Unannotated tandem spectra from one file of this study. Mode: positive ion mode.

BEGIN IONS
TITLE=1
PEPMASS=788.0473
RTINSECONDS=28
433.616 68
459.283 100
503.308 87
534.427 64
591.364 89
740.472 83
773.180 71
END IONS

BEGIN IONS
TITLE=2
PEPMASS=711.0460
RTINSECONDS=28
459.277 93
647.389 100
END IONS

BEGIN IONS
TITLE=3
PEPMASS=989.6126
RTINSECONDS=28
414.273 74
415.257 78
423.082 38
439.257 47
441.269 100
459.282 67
472.159 43
503.317 64
529.325 55
546.349 81
547.337 53
573.349 58
591.360 63
635.387 72
662.414 61
678.426 81
738.452 51
766.484 57
811.502 51
851.742 49
854.528 59
898.562 79
899.552 71
921.685 51
END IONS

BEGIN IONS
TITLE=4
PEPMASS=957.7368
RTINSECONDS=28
415.255 51
439.254 26
441.271 97
458.298 36
459.281 46
485.296 100
502.323 30
527.307 25
547.338 30
564.363 47
576.222 30
591.368 29
635.395 37
666.938 24
722.448 29
723.447 41
740.471 34
784.475 42
855.532 38
872.552 35
929.078 27
942.599 35
END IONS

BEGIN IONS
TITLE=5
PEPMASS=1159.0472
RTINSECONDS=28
414.277 57
415.258 68
438.754 47
441.272 100
503.306 55
618.503 55
651.178 66
793.485 90
942.594 74
1058.313 65
1119.692 65
1136.705 77
END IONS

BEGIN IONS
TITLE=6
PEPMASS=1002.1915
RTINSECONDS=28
441.271 100
500.129 57
503.309 71
529.326 98
547.337 83
590.374 86
626.491 58
634.396 74
738.456 67
740.475 66
810.513 99
811.506 74
916.580 73
930.045 86
958.586 80
END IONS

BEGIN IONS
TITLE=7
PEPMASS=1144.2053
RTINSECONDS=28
403.794 20
414.274 23
441.270 100
485.298 26
493.700 22
502.325 30
503.307 25
529.323 45
573.349 34
679.432 35
766.482 32
767.491 32
856.040 27
987.610 42
1031.640 36
1074.654 33
1101.166 30
END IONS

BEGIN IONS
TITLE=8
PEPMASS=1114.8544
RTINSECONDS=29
414.266 56
441.272 93
458.297 52
502.326 76
503.313 68
529.324 80
546.351 71
590.383 62
634.403 58
678.431 52
679.419 64
705.431 66
722.457 100
723.456 59
767.477 58
837.521 56
854.533 94
855.525 64
872.557 56
898.562 80
899.563 97
942.582 66
986.616 61
987.616 83
1004.632 79
1031.639 81
1074.677 66
1075.647 72
END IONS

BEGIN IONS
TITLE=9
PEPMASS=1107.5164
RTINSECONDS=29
414.269 47
415.256 30
441.269 100
443.285 25
529.325 30
573.344 35
590.375 37
591.363 28
635.375 27
661.405 32
679.418 29
705.424 29
722.461 38
723.450 33
749.468 31
767.469 29
784.483 31
810.500 34
811.508 29
836.550 25
872.547 36
1030.642 38
1031.630 32
1041.131 29
1049.662 35
1074.658 51
1075.671 31
1105.677 32
END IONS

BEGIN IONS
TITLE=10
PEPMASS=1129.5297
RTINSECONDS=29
414.271 89
415.259 54
441.271 100
459.286 45
474.476 39
505.667 47
529.326 65
546.352 60
573.352 45
617.380 62
661.405 49
767.460 54
795.488 80
828.519 67
855.538 63
878.525 52
895.991 46
899.553 56
942.591 82
986.617 50
987.608 84
1074.657 64
1119.681 62
END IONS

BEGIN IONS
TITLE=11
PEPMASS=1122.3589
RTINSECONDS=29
414.271 95
439.258 46
441.270 100
443.285 48
485.298 74
529.326 63
547.332 59
573.349 70
591.371 70
617.373 100
634.406 72
661.410 61
740.460 60
743.452 58
766.477 73
767.474 70
810.506 59
898.555 60
899.553 94
986.604 55
987.612 64
1004.619 57
1075.665 71
END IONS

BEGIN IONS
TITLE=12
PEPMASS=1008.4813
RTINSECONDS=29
415.254 100
441.273 77
503.311 95
705.430 100
766.487 93
END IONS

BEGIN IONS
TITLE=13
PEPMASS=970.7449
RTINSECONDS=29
415.261 27
421.459 21
441.272 100
459.281 29
485.297 46
502.329 26
520.333 25
529.327 40
548.344 23
676.693 28
679.420 34
817.761 26
854.535 31
942.598 31
END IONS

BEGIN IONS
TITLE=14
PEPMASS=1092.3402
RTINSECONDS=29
415.258 45
416.711 24
439.258 31
441.272 100
459.284 42
485.298 98
502.322 36
503.310 47
722.455 39
741.449 27
898.565 41
899.558 46
943.587 30
987.606 48
1074.659 39
1075.660 45
END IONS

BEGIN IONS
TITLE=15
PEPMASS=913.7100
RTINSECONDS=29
414.275 29
415.252 62
430.267 26
432.285 34
441.273 54
458.302 27
459.282 100
503.307 95
520.336 28
529.320 39
547.335 33
556.304 27
573.351 37
591.364 49
635.398 39
646.168 31
653.414 30
679.421 57
722.455 34
727.445 28
766.479 35
811.506 36
812.523 32
854.525 55
855.530 47
864.705 32
898.557 51
899.540 31
END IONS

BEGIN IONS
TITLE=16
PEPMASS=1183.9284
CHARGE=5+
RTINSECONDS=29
405.965 43
441.272 60
459.285 54
717.791 51
918.824 51
1137.667 66
1312.815 62
1345.468 64
1577.963 75
1746.051 67
5870.112 100
END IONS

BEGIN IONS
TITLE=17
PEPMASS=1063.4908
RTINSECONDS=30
415.256 44
441.269 53
459.285 27
485.300 54
502.325 30
503.309 50
513.880 27
520.333 33
529.328 38
546.353 34
547.339 29
591.355 36
617.373 50
635.392 34
679.416 32
723.457 32
749.458 33
766.481 32
767.473 35
810.507 31
816.161 31
916.569 41
942.588 58
943.589 38
960.591 55
987.605 48
1004.624 35
1030.644 100
END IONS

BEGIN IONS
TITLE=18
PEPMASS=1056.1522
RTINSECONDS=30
414.269 28
415.257 27
441.272 100
458.302 23
459.285 28
485.298 22
503.317 21
527.313 18
529.318 23
548.838 21
573.338 17
590.379 21
617.377 23
634.403 18
652.422 23
661.404 18
679.409 32
797.519 19
810.513 23
869.034 21
898.566 34
899.550 26
943.589 26
960.609 21
986.622 32
1030.650 24
1031.626 27
1048.649 26
END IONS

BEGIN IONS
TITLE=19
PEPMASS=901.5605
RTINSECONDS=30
414.269 31
415.257 100
441.271 71
459.284 70
485.297 65
502.323 28
503.310 70
546.352 28
547.338 35
591.362 27
634.406 29
661.398 27
679.422 26
696.444 23
722.455 35
766.488 25
767.473 26
810.509 30
811.505 32
828.516 31
854.534 26
855.524 38
898.558 32
END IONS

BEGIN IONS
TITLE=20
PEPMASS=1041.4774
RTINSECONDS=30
415.260 33
441.272 64
458.298 30
459.286 58
485.299 39
502.320 34
529.321 36
546.354 35
573.352 33
590.373 36
639.427 32
679.414 33
767.479 43
811.505 100
837.507 36
899.556 39
942.581 48
1004.614 45
1031.633 58
END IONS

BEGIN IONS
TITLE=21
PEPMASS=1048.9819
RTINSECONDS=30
414.271 30
415.255 52
441.270 61
458.298 38
485.297 60
502.324 35
503.310 27
510.219 25
530.327 38
546.264 26
546.352 37
547.334 26
564.357 29
593.588 28
617.378 41
618.388 28
625.394 29
661.408 31
668.142 37
766.479 100
850.566 33
855.531 35
942.580 39
943.586 49
986.623 44
987.634 39
1030.663 41
END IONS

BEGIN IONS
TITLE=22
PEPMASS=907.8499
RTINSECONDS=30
415.254 75
441.272 100
458.297 49
459.287 67
485.300 77
503.312 59
545.556 47
590.375 70
591.358 51
624.457 44
650.396 45
679.422 50
729.723 42
740.464 59
767.468 49
784.492 72
811.514 75
859.598 53
872.539 96
END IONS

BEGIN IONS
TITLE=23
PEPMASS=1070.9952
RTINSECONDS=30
408.491 39
414.271 66
415.254 47
441.270 100
459.287 67
485.295 54
502.324 52
520.334 56
529.324 51
574.353 63
578.974 46
609.414 48
617.381 60
634.400 68
766.483 78
882.533 43
916.568 66
937.921 52
943.570 67
986.617 61
1031.646 67
END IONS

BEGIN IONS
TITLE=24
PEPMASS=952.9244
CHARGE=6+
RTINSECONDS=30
397.245 100
423.897 56
441.270 68
503.311 61
546.338 51
898.237 61
1085.098 60
1162.713 78
5206.404 83
END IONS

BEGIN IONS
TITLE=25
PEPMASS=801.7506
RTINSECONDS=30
415.252 80
441.270 33
459.284 100
516.331 23
547.336 29
END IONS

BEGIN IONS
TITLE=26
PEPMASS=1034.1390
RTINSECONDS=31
415.254 82
441.270 100
458.299 83
459.284 71
476.301 46
485.295 50
502.323 55
503.313 66
529.325 91
531.337 59
546.354 51
573.348 77
591.366 48
635.391 61
685.396 46
705.409 56
943.592 59
986.611 79
1030.645 74
END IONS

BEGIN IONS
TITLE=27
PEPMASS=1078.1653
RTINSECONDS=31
414.269 30
415.258 33
441.269 98
458.299 38
485.298 45
508.670 21
529.323 100
547.336 27
590.377 49
591.370 41
634.396 38
767.473 38
810.515 30
860.905 27
881.534 51
898.564 35
925.542 28
947.145 28
960.595 33
1075.657 34
END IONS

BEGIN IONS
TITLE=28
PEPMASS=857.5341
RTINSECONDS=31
415.255 45
441.269 83
458.297 31
459.282 100
476.304 22
485.300 29
503.307 28
520.337 28
547.331 29
548.338 26
552.127 19
576.189 21
605.511 21
635.393 29
679.413 29
722.456 27
723.440 27
766.471 32
811.499 28
END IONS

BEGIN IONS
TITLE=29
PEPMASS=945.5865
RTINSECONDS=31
414.265 24
415.257 93
441.270 100
458.295 27
459.284 88
485.297 32
502.324 30
503.311 43
528.312 26
571.998 23
591.365 27
608.392 26
679.413 32
767.469 50
811.495 30
END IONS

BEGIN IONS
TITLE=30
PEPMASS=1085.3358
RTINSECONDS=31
414.270 73
415.254 74
441.272 100
444.713 68
490.276 58
502.320 62
590.372 79
614.500 71
767.462 76
987.602 95
1030.645 85
1074.670 86
END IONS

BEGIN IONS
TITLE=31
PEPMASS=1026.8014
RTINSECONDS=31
415.253 67
440.713 59
458.288 63
485.298 92
617.380 82
662.355 71
722.457 87
771.698 87
777.139 77
816.350 100
1008.531 76
END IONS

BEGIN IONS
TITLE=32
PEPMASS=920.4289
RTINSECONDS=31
415.259 64
441.270 79
459.284 92
503.310 79
547.339 92
564.353 87
564.648 63
661.426 67
678.419 100
723.439 95
END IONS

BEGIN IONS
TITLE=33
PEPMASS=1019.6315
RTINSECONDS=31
441.270 100
485.294 69
547.340 77
573.347 83
617.381 83
853.955 74
898.567 76
951.523 81
END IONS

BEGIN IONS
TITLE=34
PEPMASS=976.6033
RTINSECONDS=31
414.571 66
454.169 80
546.352 81
547.338 85
609.020 79
942.598 100
END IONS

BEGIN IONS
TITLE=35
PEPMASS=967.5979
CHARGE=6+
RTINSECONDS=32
397.247 78
562.809 48
595.297 55
659.196 52
877.141 53
960.600 63
1127.595 72
1578.401 56
4827.365 92
4949.141 79
5791.168 100
END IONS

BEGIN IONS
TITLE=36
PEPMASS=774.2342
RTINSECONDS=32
529.318 63
546.348 100
666.251 54
END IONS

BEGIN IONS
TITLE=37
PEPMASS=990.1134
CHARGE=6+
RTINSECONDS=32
414.274 53
415.255 65
441.271 74
459.283 49
485.298 100
704.115 51
839.177 53
841.041 52
866.204 57
899.562 76
943.586 55
987.612 77
1030.633 68
1074.670 85
1154.714 53
2287.461 64
2799.753 71
3055.293 70
END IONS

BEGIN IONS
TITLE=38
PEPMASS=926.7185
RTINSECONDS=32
434.324 65
441.330 67
449.783 60
547.335 77
610.215 78
699.440 74
828.513 100
872.549 90
898.179 89
END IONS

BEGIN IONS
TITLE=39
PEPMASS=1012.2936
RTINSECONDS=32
405.010 100
441.267 34
484.975 44
547.344 31
565.798 25
591.841 26
617.369 31
749.441 26
763.122 29
765.000 25
809.014 55
END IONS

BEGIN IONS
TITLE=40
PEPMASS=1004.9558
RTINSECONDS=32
506.236 94
537.173 100
END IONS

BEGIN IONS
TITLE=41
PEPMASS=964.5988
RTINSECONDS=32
459.285 100
591.127 64
END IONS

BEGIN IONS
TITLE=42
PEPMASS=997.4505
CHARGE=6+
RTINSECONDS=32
412.888 58
414.277 79
456.274 61
511.500 59
1100.024 81
1131.913 77
3100.458 95
3244.605 100
4674.240 97
END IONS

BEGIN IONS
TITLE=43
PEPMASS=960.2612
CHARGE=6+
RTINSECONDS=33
441.270 76
503.318 66
507.508 64
840.013 91
1486.018 77
1965.460 90
3672.199 100
END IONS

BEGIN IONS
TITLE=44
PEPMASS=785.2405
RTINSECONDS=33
449.533 88
491.905 100
495.885 73
544.226 78
561.042 76
732.609 87
END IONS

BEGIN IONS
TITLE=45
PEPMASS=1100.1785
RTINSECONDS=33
544.718 71
995.061 100
END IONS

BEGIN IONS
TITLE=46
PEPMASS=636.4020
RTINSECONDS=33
415.254 82
543.921 83
548.815 100
END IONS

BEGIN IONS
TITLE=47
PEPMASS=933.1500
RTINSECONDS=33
1293.194 73
2493.857 100
2665.679 91
3526.281 100
END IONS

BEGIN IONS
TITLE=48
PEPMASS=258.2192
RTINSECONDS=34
60.081 1
86.096 3
104.107 100
125.000 4
184.073 4
END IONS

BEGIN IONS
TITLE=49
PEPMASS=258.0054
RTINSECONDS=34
60.081 1
86.096 3
104.107 100
125.000 4
184.073 4
END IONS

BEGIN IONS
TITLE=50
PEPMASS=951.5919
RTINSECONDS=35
436.420 99
747.616 99
872.063 100
END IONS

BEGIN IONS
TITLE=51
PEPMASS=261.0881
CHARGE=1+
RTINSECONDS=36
82.945 8
104.107 7
105.110 6
135.003 13
198.974 5
199.978 8
220.020 4
261.090 100
END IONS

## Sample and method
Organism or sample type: Homo sapiens
MS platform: Thermo Q Exactive Orbitrap
Preparation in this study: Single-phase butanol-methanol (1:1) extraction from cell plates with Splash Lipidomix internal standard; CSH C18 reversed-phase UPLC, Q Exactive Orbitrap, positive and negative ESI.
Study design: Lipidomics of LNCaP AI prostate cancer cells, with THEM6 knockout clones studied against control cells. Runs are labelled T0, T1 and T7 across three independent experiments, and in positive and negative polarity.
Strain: LNCaP AI
Material: LNCaP AI cells
Extract: butanol-methanol (1:1)
Method: positive polarity, reversed-phase C18
Study: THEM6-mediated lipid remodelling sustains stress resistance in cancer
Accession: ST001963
